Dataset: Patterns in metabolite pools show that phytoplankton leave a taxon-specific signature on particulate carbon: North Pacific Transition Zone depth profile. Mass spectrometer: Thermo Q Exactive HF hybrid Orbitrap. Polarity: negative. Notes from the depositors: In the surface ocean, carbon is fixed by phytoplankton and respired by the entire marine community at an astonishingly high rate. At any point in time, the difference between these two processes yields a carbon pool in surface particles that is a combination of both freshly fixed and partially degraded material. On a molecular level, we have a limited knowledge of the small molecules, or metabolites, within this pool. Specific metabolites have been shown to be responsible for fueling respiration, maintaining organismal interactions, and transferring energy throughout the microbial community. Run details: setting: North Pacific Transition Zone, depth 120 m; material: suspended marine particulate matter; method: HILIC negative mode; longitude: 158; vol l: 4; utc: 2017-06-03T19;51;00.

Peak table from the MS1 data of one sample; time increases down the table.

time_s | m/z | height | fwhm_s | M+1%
1005 | 150.067 | 3.1e5 | 11 | -
1005 | 107.024 | 2.8e5 | 4 | -
1005 | 123.055 | 2.6e5 | 7 | -
1005 | 124.051 | 2.4e5 | 15 | -
1005 | 159.067 | 2.0e5 | 15 | -
1005 | 171.067 | 1.4e5 | 12 | -
1005 | 99.019 | 1.3e5 | 9 | -
1006 | 226.054 | 8.8e4 | 5 | -
1007 | 152.947 | 1.0e5 | 15 | -
1007 | 206.952 | 8.3e4 | 6 | -
1007 | 132.867 | 1.4e5 | 8 | -
1007 | 118.941 | 1.2e5 | 7 | -
1008 | 130.040 | 1.6e5 | 25 | -
1008 | 117.018 | 1.5e5 | 32 | -
1008 | 99.925 | 1.2e5 | 43 | -
1009 | 101.035 | 1.2e5 | 11 | -
1010 | 61.027 | 3.4e5 | 22 | -
1010 | 175.062 | 1.2e5 | 8 | -
1011 | 227.547 | 2.0e5 | 34 | -
1011 | 111.055 | 1.7e5 | 5 | -
1011 | 108.019 | 9.9e4 | 8 | -
1013 | 61.005 | 2.3e5 | 25 | -
1014 | 156.000 | 1.3e5 | 15 | -
1016 | 103.988 | 1.1e5 | 15 | -
1017 | 60.978 | 1.6e5 | 15 | -
1018 | 158.008 | 1.3e5 | 14 | -
1018 | 184.007 | 1.1e5 | 22 | -
1019 | 61.005 | 1.6e5 | 17 | -
1020 | 227.550 | 1.9e5 | 9 | -
1020 | 118.903 | 1.1e5 | 18 | -
1020 | 85.028 | 8.7e4 | 5 | -
1021 | 138.019 | 1.1e5 | 5 | -
1022 | 226.054 | 1.2e5 | 35 | -
1022 | 135.982 | 1.1e5 | 15 | -
1023 | 116.906 | 1.3e5 | 64 | -
1024 | 61.017 | 4.4e5 | 18 | -
1026 | 120.954 | 1.3e5 | 30 | -
1026 | 145.051 | 4.8e5 | 5 | -
1026 | 122.035 | 3.0e5 | 15 | -
1026 | 157.051 | 2.7e5 | 7 | -
